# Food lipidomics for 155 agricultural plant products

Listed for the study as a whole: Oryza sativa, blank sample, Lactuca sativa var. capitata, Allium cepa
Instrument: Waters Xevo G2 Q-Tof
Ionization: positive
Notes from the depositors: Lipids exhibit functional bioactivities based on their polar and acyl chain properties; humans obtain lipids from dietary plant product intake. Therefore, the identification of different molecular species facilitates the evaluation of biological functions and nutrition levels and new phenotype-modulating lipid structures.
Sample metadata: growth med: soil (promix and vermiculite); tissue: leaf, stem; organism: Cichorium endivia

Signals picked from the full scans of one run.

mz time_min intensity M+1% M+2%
697.486 11.37 3.2e2 - -
155.117 11.37 3.0e2 - -
1295.181 11.37 3.3e2 - -
714.509 11.38 1.0e3 - -
1246.045 11.38 3.3e2 - -
871.580 11.39 9.7e2 - -
190.962 11.39 7.0e2 - -
712.503 11.39 5.1e2 - -
1262.094 11.39 3.9e2 - -
758.555 11.39 4.0e2 - -
169.141 11.39 2.9e2 - -
111.093 11.40 4.6e2 - -
920.878 11.40 9.6e2 - -
170.131 11.40 8.9e2 - -
716.512 11.40 4.0e2 - -
392.290 11.40 3.4e2 - -
695.466 11.40 5.8e2 - -
495.482 11.40 4.8e2 - -
873.580 11.40 3.8e2 - -
183.149 11.40 3.8e2 - -
219.175 11.41 4.9e2 - -
575.497 11.41 3.4e2 - -
171.152 11.41 3.7e2 - -
962.912 11.41 3.6e2 - -
169.136 11.42 5.1e2 - -
1261.109 11.42 3.8e2 - -
1296.202 11.42 6.9e2 - -
209.081 11.42 3.2e2 - -
907.504 11.43 4.5e2 - -
1244.056 11.43 3.5e2 - -
495.477 11.43 5.0e2 - -
199.170 11.43 5.9e2 - -
536.429 11.43 5.2e2 - -
129.101 11.43 4.6e2 - -
118.088 11.43 3.0e2 - -
371.317 11.43 3.0e2 - -
714.480 11.44 6.8e2 - -
575.509 11.44 3.4e2 - -
188.961 11.45 5.7e2 - -
691.478 11.45 3.9e2 - -
